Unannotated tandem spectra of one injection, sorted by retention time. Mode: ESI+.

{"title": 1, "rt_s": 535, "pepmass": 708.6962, "moz": [708.6937, 691.5892, 673.6499, 663.4515, 632.6304, 603.5309, 575.5021, 551.3368, 547.4677, 521.4547, 519.4423, 491.4026, 463.3802, 437.3618, 435.3455, 411.3451, 409.3314, 264.2680, 263.2401, 59.0633], "h": [100, 1, 1, 3, 4, 2, 11, 1, 2, 1, 1, 1, 2, 1, 13, 12, 5, 1, 1, 8]}

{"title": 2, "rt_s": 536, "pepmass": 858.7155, "moz": [858.7209, 841.7325, 841.6915, 841.6349, 823.6745, 798.5682, 798.4543, 793.5790, 775.5455, 763.5103, 763.4828, 709.5478, 672.6527, 672.6226, 613.4941, 613.4680, 603.5137, 601.5746, 601.5121, 585.4620, 577.4952, 575.5046, 575.4810, 563.5721, 561.4594, 559.4341, 549.4980, 547.4998, 547.4618, 523.4685, 521.4499, 395.3558, 275.2033, 257.1911, 196.1438, 184.0699], "h": [100, 2, 14, 1, 7, 2, 2, 3, 5, 1, 2, 1, 1, 6, 3, 2, 1, 1, 3, 4, 1, 2, 1, 1, 3, 7, 1, 1, 1, 1, 1, 2, 1, 1, 1, 6]}

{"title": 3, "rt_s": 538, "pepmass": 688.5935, "moz": [688.5974, 671.4821, 670.6688, 503.3265, 503.2917, 393.2818, 392.2989, 371.3563, 370.3533, 369.3593, 369.3434, 280.1731, 280.1537, 279.1617, 168.0472, 167.0315, 149.0200], "h": [100, 6, 1, 1, 2, 1, 3, 1, 1, 2, 1, 1, 1, 1, 2, 1, 2]}

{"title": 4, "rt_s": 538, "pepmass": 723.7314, "moz": [706.7014, 706.5363, 706.4833, 664.4840, 664.4349, 663.5583, 663.4532, 650.6404, 632.6509, 632.6249, 608.5617, 608.3902, 607.3922, 551.3320, 520.4468, 495.2895, 495.2650, 453.2146, 370.3586, 369.3565, 337.2430, 283.2843, 264.2695, 88.1102, 74.0974, 59.0647], "h": [1, 5, 12, 4, 5, 2, 100, 3, 2, 2, 5, 2, 27, 16, 1, 2, 11, 1, 6, 7, 1, 1, 2, 1, 2, 4]}

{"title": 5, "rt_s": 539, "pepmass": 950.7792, "moz": [950.7715, 915.7885, 915.7318, 915.6902, 914.6121, 910.7426, 892.6140, 868.7440, 868.7080, 865.6829, 672.6539, 672.6218, 653.4733, 601.5411, 587.5209, 301.1346, 184.0673], "h": [100, 6, 3, 3, 2, 3, 2, 1, 3, 3, 9, 64, 3, 5, 2, 5, 1]}

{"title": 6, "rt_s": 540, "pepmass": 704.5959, "moz": [704.5967, 686.6732, 686.5633, 669.5549, 383.3338, 369.3494, 367.3321, 301.2134, 287.2719, 273.2604, 247.2394, 243.2178, 233.2218, 215.1775, 184.0733, 175.1471, 161.1328, 135.1175], "h": [41, 1, 1, 36, 2, 100, 6, 8, 1, 1, 2, 1, 2, 1, 2, 2, 3, 2]}

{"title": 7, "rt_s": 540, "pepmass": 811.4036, "moz": [811.3990, 709.4220, 709.3730, 693.3422, 628.5427, 578.5222, 523.4844, 518.4332, 496.4305, 185.0730, 184.0710], "h": [100, 2, 38, 2, 1, 3, 1, 1, 2, 1, 9]}

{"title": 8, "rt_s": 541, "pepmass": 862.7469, "moz": [862.7389, 845.6994, 844.7323, 827.7061, 825.0767, 809.6973, 780.5517, 616.5100, 599.5200, 599.4930, 590.5027, 589.4841, 577.5223, 575.4996, 573.4893, 571.4666, 563.4710, 551.4880, 549.4824, 547.4703, 545.4521, 524.4871, 313.2696, 261.2171], "h": [78, 2, 2, 100, 2, 8, 1, 1, 1, 5, 1, 2, 1, 3, 10, 14, 2, 2, 23, 3, 5, 1, 1, 4]}

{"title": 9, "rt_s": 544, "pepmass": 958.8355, "moz": [958.8212, 941.7524, 941.7132, 923.7926, 923.7487, 923.7253, 905.7723, 905.7551, 905.7285, 882.7139, 783.6370, 680.4978, 680.4718, 667.5400, 663.4494, 645.5651, 645.5407, 641.5136, 641.4930, 639.4604, 629.5448, 607.4077, 607.3782, 605.5273, 604.5315, 603.5110, 595.4626, 579.5550, 577.5203, 577.4899, 551.3248, 495.2563, 369.3471, 367.3343, 88.1136, 59.0624], "h": [100, 1, 2, 2, 3, 1, 1, 1, 1, 1, 1, 1, 3, 2, 17, 2, 1, 2, 1, 1, 1, 1, 1, 1, 2, 1, 1, 1, 2, 1, 1, 1, 3, 2, 4, 1]}

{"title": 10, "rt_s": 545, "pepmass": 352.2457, "moz": [352.2437, 279.0846, 102.1308, 86.1003, 75.1042, 74.0989], "h": [34, 10, 2, 4, 1, 100]}

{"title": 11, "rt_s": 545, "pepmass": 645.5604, "moz": [645.5563, 627.6043, 369.3491, 367.3314, 277.2111, 259.2440, 259.2055, 257.2234, 247.2356, 243.2071, 233.2237, 217.1927, 203.1787, 189.1607, 175.1477, 163.1468, 161.1374, 161.1276, 151.1465, 149.1317, 147.1161, 135.1162], "h": [94, 1, 100, 11, 6, 2, 1, 3, 2, 5, 2, 1, 2, 2, 2, 1, 1, 2, 1, 2, 4, 1]}

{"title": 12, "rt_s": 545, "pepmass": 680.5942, "moz": [680.5946, 663.4515, 645.5593, 607.3876, 551.3245, 495.2605, 439.2046, 383.1405, 369.3505, 367.3365], "h": [4, 100, 9, 30, 23, 18, 4, 1, 19, 2]}

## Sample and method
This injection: run type: pooled QC; method: positive mode QTOF
Study: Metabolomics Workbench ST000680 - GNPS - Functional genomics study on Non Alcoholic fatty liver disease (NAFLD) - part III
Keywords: Metabolomics Workbench, ST000680, MS analysis
